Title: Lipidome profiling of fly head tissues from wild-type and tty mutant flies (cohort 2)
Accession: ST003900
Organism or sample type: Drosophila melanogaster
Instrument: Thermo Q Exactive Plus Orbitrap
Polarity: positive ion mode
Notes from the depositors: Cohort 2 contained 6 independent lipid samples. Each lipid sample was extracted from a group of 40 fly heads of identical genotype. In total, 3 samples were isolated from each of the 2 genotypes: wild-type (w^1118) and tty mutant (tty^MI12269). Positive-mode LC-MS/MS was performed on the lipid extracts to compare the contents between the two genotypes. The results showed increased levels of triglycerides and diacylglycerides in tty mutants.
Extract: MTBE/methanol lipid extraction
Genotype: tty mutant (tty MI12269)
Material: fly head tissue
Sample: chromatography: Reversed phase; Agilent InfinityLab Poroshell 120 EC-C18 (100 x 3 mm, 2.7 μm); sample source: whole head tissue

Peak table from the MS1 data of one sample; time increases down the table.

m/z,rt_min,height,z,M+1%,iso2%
594.516,14.32,2.1e5,-,-,-
565.566,14.32,2.0e5,-,-,-
833.603,14.32,1.8e5,-,-,-
604.577,14.32,1.8e5,-,-,-
694.634,14.32,1.7e5,-,-,-
1195.999,14.32,1.4e5,1,65,-
591.946,14.32,1.3e5,-,-,-
695.637,14.32,1.3e5,-,-,-
682.624,14.32,1.2e5,-,-,-
606.587,14.32,9.0e5,-,-,-
794.566,14.32,3.6e5,1,56,-
605.502,14.32,1.2e5,-,-,-
1177.029,14.32,1.2e5,-,-,-
581.513,14.32,1.1e5,-,-,-
828.648,14.33,1.4e5,-,-,-
697.497,14.34,1.7e5,-,-,-
819.694,14.34,1.5e5,-,-,-
748.620,14.34,1.2e5,-,-,-
570.547,14.35,2.9e5,1,51,-
711.380,14.35,2.6e5,-,-,-
607.590,14.35,2.5e5,-,-,-
594.943,14.35,1.7e5,-,-,-
564.506,14.35,1.6e5,-,-,-
575.559,14.35,1.5e5,-,-,-
407.283,14.35,1.4e5,-,-,-
692.618,14.35,1.4e5,-,-,-
554.509,14.35,1.1e5,2,67,-
337.273,14.36,3.7e5,-,-,-
604.498,14.37,5.5e5,-,-,-
650.570,14.37,2.1e5,-,-,-
720.649,14.37,1.8e5,-,-,-
800.552,14.37,1.3e5,-,-,-
745.620,14.37,1.3e5,-,-,-
677.582,14.38,1.6e5,-,-,-
619.529,14.39,3.8e5,1,49,-
377.320,14.39,6.8e5,-,-,-
735.599,14.39,3.4e5,-,-,-
803.794,14.39,1.8e5,1,63,-
748.584,14.39,1.6e5,-,-,-
633.615,14.39,1.4e5,-,-,-
720.543,14.39,1.3e5,-,-,-
834.607,14.39,1.2e5,-,-,-
626.513,14.39,1.2e5,-,-,-
601.519,14.40,8.4e5,1,40,-
706.633,14.40,7.3e5,1,50,16
835.237,14.40,3.7e5,-,-,-
740.392,14.40,2.1e5,1,47,-
712.543,14.41,1.1e5,-,-,-
735.436,14.42,5.9e5,1,40,-
776.554,14.42,2.8e5,1,48,-
774.636,14.42,1.7e5,-,-,-
723.515,14.42,1.6e5,1,41,-
845.709,14.42,1.3e5,-,-,-
789.546,14.42,1.1e5,-,-,-
595.585,14.43,8.5e5,1,21,-
834.237,14.43,7.5e5,-,-,-
617.566,14.43,5.0e5,-,-,-
836.235,14.43,1.8e5,1,50,-
695.701,14.43,1.3e5,-,-,-
749.588,14.45,1.3e5,-,-,-
607.469,14.45,1.0e5,-,-,-
774.600,14.45,7.9e5,1,56,14
587.543,14.45,7.8e5,-,-,-
782.593,14.45,4.9e5,-,-,-
761.614,14.45,3.5e5,-,-,-
576.571,14.45,3.4e5,-,-,-
681.686,14.45,3.1e5,1,52,-
797.584,14.45,1.1e5,-,-,-
656.618,14.45,1.0e5,-,-,-
802.569,14.48,4.1e5,-,-,-
552.506,14.48,2.5e5,-,-,-
314.277,14.48,2.3e5,-,-,-
756.633,14.48,1.5e5,1,59,-
1186.017,14.48,1.3e5,1,71,-
366.139,14.48,1.2e5,-,-,-
790.631,14.48,1.1e5,-,-,-
772.273,14.49,3.3e5,1,70,-
796.581,14.49,1.9e5,-,-,-
633.485,14.51,8.9e5,-,-,-
624.555,14.51,8.4e5,1,46,8
551.503,14.51,5.9e5,-,-,-
683.637,14.51,4.5e5,1,20,-
406.279,14.51,4.4e5,-,-,-
340.292,14.51,2.9e5,-,-,-
588.546,14.51,1.8e5,-,-,-
577.574,14.51,1.8e5,-,-,-
388.211,14.51,1.6e5,-,-,-
846.713,14.51,1.3e5,-,-,-
615.565,14.51,4.0e5,-,-,-
699.514,14.51,3.1e5,1,44,-
596.533,14.51,3.0e5,1,24,-
774.270,14.51,1.7e5,1,52,-
629.511,14.53,6.0e5,-,-,-
634.488,14.53,4.4e5,-,-,-
416.373,14.53,1.3e5,-,-,-
859.724,14.53,1.2e5,-,-,-
682.634,14.54,8.1e5,-,-,-
595.529,14.54,7.2e5,-,-,-
626.535,14.54,6.7e5,1,52,10
631.490,14.54,3.0e5,1,37,-
696.649,14.54,2.5e5,1,55,-
728.407,14.54,2.1e5,-,-,-
800.615,14.54,2.0e5,1,59,-
910.255,14.54,1.2e5,-,-,-
813.357,14.54,1.2e5,-,-,-
590.522,14.54,1.2e5,-,-,-
642.593,14.54,1.1e5,-,-,-
748.321,14.54,1.1e5,-,-,-
906.258,14.56,7.2e5,1,77,-
747.329,14.56,4.3e5,-,-,-
579.525,14.56,3.1e5,-,-,-
795.473,14.56,2.8e5,1,39,-
803.572,14.56,2.2e5,-,-,-
534.451,14.56,1.7e5,-,-,-
784.621,14.56,1.6e5,-,-,-
781.457,14.56,1.3e5,1,62,-
696.613,14.56,1.1e5,-,-,-
732.345,14.57,3.7e5,-,-,-
909.256,14.57,3.0e5,-,-,-
812.354,14.57,2.9e5,-,-,-
789.896,14.57,2.0e5,-,-,-
621.545,14.57,2.0e5,-,-,-
605.512,14.57,2.0e5,-,-,-
646.535,14.57,1.2e5,-,-,-
601.559,14.57,1.2e5,-,-,-
785.625,14.58,1.4e5,-,-,-
908.257,14.59,4.6e5,-,-,-
734.606,14.59,4.4e5,1,51,-
708.650,14.59,3.4e5,-,-,-
630.514,14.59,2.4e5,-,-,-
600.556,14.59,2.3e5,-,-,-
520.508,14.59,1.5e5,1,40,-
762.599,14.59,1.2e5,-,-,-
413.266,14.59,1.1e5,-,-,-
603.534,14.60,7.8e5,1,43,12
659.500,14.60,4.9e5,1,43,-
337.104,14.60,4.4e5,-,-,-
846.291,14.60,1.0e5,-,-,-
343.154,14.61,4.7e5,-,-,-
341.305,14.61,1.5e5,-,-,-
831.827,14.61,1.2e5,1,74,-
379.335,14.61,1.1e5,-,-,-
652.550,14.62,3.4e5,-,-,-
589.518,14.62,2.6e5,-,-,-
788.894,14.62,2.5e5,-,-,-
667.606,14.62,2.3e5,-,-,-
628.577,14.62,1.5e5,-,-,-
507.423,14.62,1.4e5,-,-,-
655.526,14.62,1.3e5,-,-,-
709.654,14.63,1.8e5,-,-,-
740.414,14.63,1.8e5,-,-,-
631.527,14.64,8.5e5,1,42,11
627.575,14.64,6.0e5,-,-,-
666.603,14.64,4.8e5,-,-,-
782.603,14.64,3.6e5,-,-,-
395.330,14.64,1.3e5,-,-,-
739.411,14.65,4.4e5,-,-,-
591.535,14.65,2.0e5,-,-,-
725.529,14.65,1.3e5,-,-,-
788.517,14.65,1.1e5,-,-,-
762.502,14.65,1.0e5,-,-,-
657.506,14.66,1.2e5,-,-,-
981.277,14.67,2.1e5,-,-,-
652.587,14.67,1.6e5,-,-,-
618.581,14.68,2.3e5,1,43,-
653.554,14.68,1.3e5,-,-,-
419.351,14.70,1.1e5,-,-,-
576.534,14.70,5.2e5,1,50,9
768.423,14.70,2.8e5,1,37,-
569.433,14.70,2.2e5,1,40,-
783.607,14.70,2.1e5,-,-,-
640.551,14.70,1.3e5,-,-,-
792.670,14.70,1.1e5,1,60,-
599.503,14.70,1.1e5,-,-,-
744.367,14.70,1.1e5,-,-,-
550.510,14.71,4.7e5,1,14,-
475.414,14.71,4.1e5,1,34,-
980.277,14.71,2.5e5,-,-,-
982.276,14.71,1.9e5,1,62,41
381.297,14.71,1.3e5,-,-,-
531.477,14.72,1.3e5,-,-,-
763.467,14.73,8.3e5,1,37,8
786.636,14.74,2.5e5,1,68,-
622.576,14.74,2.4e5,1,47,-
620.530,14.74,2.1e5,-,-,-
678.566,14.74,1.6e5,-,-,-
353.266,14.74,1.3e5,-,-,-
726.603,14.74,1.1e5,-,-,-
778.654,14.74,1.1e5,-,-,-
377.320,14.75,2.4e5,1,35,-
628.550,14.77,1.8e5,-,-,-
828.648,14.77,1.7e5,-,-,-
614.571,14.77,6.5e5,1,45,13
619.527,14.77,3.9e5,-,-,-
784.664,14.79,1.9e5,-,-,-
775.359,14.80,6.2e5,-,-,-
761.380,14.80,2.5e5,-,-,-
529.461,14.80,1.4e5,1,47,-
667.569,14.80,1.2e5,-,-,-
756.425,14.82,8.7e5,1,24,-
840.385,14.82,4.9e5,1,41,-
1056.294,14.82,1.1e5,1,72,-
645.542,14.83,5.9e5,1,51,-
823.505,14.83,3.3e5,1,45,-
659.522,14.83,2.9e5,-,-,-
579.534,14.83,2.4e5,-,-,-
666.566,14.83,2.2e5,-,-,-
605.550,14.83,1.9e5,-,-,-
776.352,14.83,1.8e5,1,39,-
712.623,14.83,1.3e5,-,-,-
724.643,14.83,1.1e5,1,61,-
432.885,14.84,1.6e5,-,-,-
598.576,14.86,1.3e5,-,-,-
692.582,14.87,1.8e5,-,-,-
315.174,14.89,1.3e5,-,-,-
660.525,14.89,1.3e5,-,-,-
788.652,14.89,1.1e5,1,51,-
680.582,14.90,7.7e5,-,-,-
679.430,14.90,2.5e5,1,49,-
430.888,14.90,1.9e5,-,-,-
767.442,14.91,5.1e5,-,-,-
629.547,14.91,4.0e5,1,42,-
671.558,14.91,1.0e5,-,-,-
681.585,14.92,3.5e5,-,-,-
685.537,14.92,3.1e5,1,54,-
548.539,14.92,2.2e5,1,48,-
625.595,14.92,2.0e5,1,22,-
738.661,14.92,1.3e5,1,53,-
780.671,14.94,1.3e5,1,48,-
668.582,14.95,7.9e5,1,46,10
624.592,14.95,4.8e5,-,-,-
673.537,14.95,3.4e5,1,42,-
796.455,14.95,2.5e5,1,35,-
768.446,14.95,2.0e5,-,-,-
806.686,14.95,1.3e5,1,55,-
772.398,14.95,1.2e5,-,-,-
791.499,14.96,7.2e5,1,44,-
661.537,14.97,6.2e5,1,46,13
712.556,14.97,1.2e5,-,-,-
727.664,14.98,1.4e5,-,-,-
393.314,14.98,1.1e5,-,-,-
607.565,15.00,1.7e5,1,42,-
706.597,15.01,6.5e5,1,44,-
711.553,15.01,2.3e5,-,-,-
647.558,15.01,1.5e5,1,50,-
699.552,15.02,3.5e5,-,-,-
726.660,15.02,2.3e5,-,-,-
710.629,15.02,1.6e5,-,-,-
642.603,15.02,3.1e5,-,-,-
696.602,15.02,1.0e5,-,-,-
740.676,15.03,1.7e5,1,55,-
852.540,15.03,1.3e5,-,-,-
752.676,15.04,3.6e5,1,51,13
700.556,15.04,1.7e5,-,-,-
804.385,15.04,1.2e5,-,-,-
600.592,15.04,1.1e5,-,-,-
871.392,15.06,1.1e5,1,37,-
784.457,15.07,7.6e5,1,28,-
868.417,15.07,5.3e5,1,40,9
695.601,15.07,5.1e5,-,-,-
675.553,15.07,2.1e5,1,42,-
789.411,15.07,2.0e5,1,32,-
899.757,15.07,1.5e5,1,59,-
703.527,15.07,1.3e5,-,-,-
733.616,15.07,1.3e5,-,-,-
643.606,15.07,1.2e5,-,-,-
808.702,15.08,1.4e5,1,59,-
670.598,15.09,6.5e5,1,46,-
851.537,15.09,3.0e5,-,-,-
732.613,15.09,1.8e5,-,-,-
668.618,15.09,1.2e5,-,-,-
834.717,15.12,1.4e5,-,-,-
725.568,15.13,2.5e5,1,47,-
797.784,15.13,1.8e5,1,59,-
925.772,15.13,1.3e5,-,-,-
795.474,15.14,4.2e5,1,40,-
778.691,15.14,3.9e5,-,-,-
626.608,15.14,1.2e5,1,41,-
720.613,15.15,7.6e5,1,49,-
729.542,15.15,1.4e5,-,-,-
428.891,15.15,1.2e5,-,-,-
698.618,15.16,3.1e5,1,18,-
779.695,15.16,2.1e5,-,-,-
824.486,15.17,1.6e5,1,43,-
819.530,15.19,6.0e5,1,44,11
749.547,15.19,4.3e5,-,-,-
766.691,15.19,3.7e5,-,-,-
740.587,15.19,3.7e5,1,25,-
712.645,15.19,2.6e5,1,58,-
736.634,15.19,2.2e5,-,-,-
746.598,15.19,1.6e5,-,-,-
755.695,15.20,4.4e5,-,-,-
727.565,15.20,1.8e5,-,-,-
699.595,15.20,1.4e5,-,-,-
860.733,15.20,1.2e5,1,61,-
804.706,15.21,1.8e5,1,62,-
1099.614,15.21,1.3e5,1,59,-
701.568,15.22,7.7e5,1,48,-
739.584,15.22,7.2e5,-,-,-
332.149,15.22,2.5e5,-,-,-
439.377,15.22,1.3e5,-,-,-
705.542,15.22,2.4e5,1,48,-
927.788,15.22,2.3e5,1,64,-
767.695,15.22,2.3e5,-,-,-
951.788,15.22,1.4e5,1,72,-
746.628,15.22,1.3e5,1,62,-
331.209,15.22,1.3e5,-,-,-
771.571,15.22,1.2e5,-,-,-
798.639,15.22,1.2e5,1,65,-
738.661,15.24,3.6e5,-,-,-
724.634,15.24,2.4e5,-,-,-
765.599,15.24,2.0e5,1,48,-
727.584,15.25,7.1e5,1,51,-
830.419,15.26,5.9e5,-,-,-
611.597,15.26,1.1e5,-,-,-
899.423,15.26,1.0e5,-,-,-
731.558,15.27,3.7e5,-,-,-
769.710,15.27,3.1e5,1,32,-
756.698,15.27,1.3e5,-,-,-
816.438,15.27,1.1e5,-,-,-
781.710,15.28,8.1e5,1,20,-
760.644,15.28,7.6e5,-,-,-
812.489,15.28,6.3e5,1,31,-
896.448,15.28,3.7e5,-,-,-
831.422,15.28,2.8e5,-,-,-
315.122,15.28,2.5e5,-,-,-
797.587,15.28,1.5e5,-,-,-
331.284,15.28,1.1e5,-,-,-
953.803,15.28,1.1e5,-,-,-
768.707,15.29,6.9e5,-,-,-
836.732,15.29,1.6e5,1,64,-
732.560,15.29,1.6e5,-,-,-
633.578,15.29,1.3e5,-,-,-
750.649,15.29,1.1e5,-,-,-
879.568,15.30,2.8e5,1,54,-
764.676,15.31,4.0e5,-,-,-
704.587,15.31,2.3e5,1,28,-
680.650,15.31,1.4e5,2,98,-
897.451,15.31,1.4e5,-,-,-
817.442,15.31,1.2e5,-,-,-
749.647,15.32,8.8e5,-,-,-
795.726,15.32,5.7e5,-,-,-
761.647,15.32,3.7e5,-,-,-
753.599,15.32,3.6e5,-,-,-
548.467,15.32,1.2e5,-,-,-
628.623,15.34,2.2e5,1,43,-
703.584,15.34,4.9e5,-,-,-
739.652,15.34,3.3e5,1,16,-
700.635,15.34,2.9e5,-,-,-
786.660,15.34,2.5e5,1,62,-
796.729,15.34,1.7e5,-,-,-
823.602,15.34,1.6e5,-,-,-
862.748,15.34,1.5e5,-,-,-
808.729,15.34,1.5e5,-,-,-
816.438,15.34,1.0e5,-,-,-
744.609,15.34,1.0e5,-,-,-
791.615,15.34,1.0e5,-,-,-
757.573,15.37,3.8e5,-,-,-
823.505,15.37,2.6e5,-,-,-
754.603,15.37,2.4e5,-,-,-
807.726,15.40,7.3e5,-,-,-
774.659,15.40,6.0e5,1,53,-
833.741,15.40,4.4e5,-,-,-
847.561,15.40,3.5e5,1,44,-
783.588,15.40,2.1e5,1,55,-
644.597,15.40,1.8e5,1,54,-
824.508,15.40,1.5e5,-,-,-
565.910,15.41,4.9e5,-,-,-
740.676,15.41,2.0e5,-,-,-
758.576,15.41,1.5e5,-,-,-
825.816,15.42,2.3e5,-,-,-
741.679,15.42,1.7e5,-,-,-
779.615,15.42,1.4e5,1,57,-
955.819,15.42,1.4e5,1,50,-
832.738,15.43,7.3e5,-,-,-
733.573,15.43,2.2e5,1,46,-
780.685,15.44,1.1e5,1,53,-
766.691,15.46,8.1e5,1,70,-
719.606,15.46,3.9e5,-,-,-
467.409,15.46,3.0e5,-,-,-
757.621,15.46,2.1e5,-,-,-
858.753,15.46,1.8e5,-,-,-
799.602,15.46,1.7e5,1,61,-
826.819,15.46,1.5e5,-,-,-
793.630,15.47,5.1e5,1,52,-
458.420,15.47,4.7e5,-,-,-
858.450,15.47,1.6e5,-,-,-
771.588,15.47,1.5e5,1,47,-
864.764,15.47,1.3e5,-,-,-
756.618,15.49,7.5e5,-,-,-
759.589,15.49,5.8e5,1,49,12
715.654,15.49,4.0e5,-,-,-
907.599,15.49,2.5e5,-,-,-
710.609,15.49,2.1e5,-,-,-
826.621,15.49,2.0e5,1,27,-
804.704,15.49,1.9e5,-,-,-
768.698,15.49,1.5e5,-,-,-
742.670,15.49,1.5e5,-,-,-
468.412,15.49,1.2e5,-,-,-
694.665,15.49,1.1e5,-,-,-
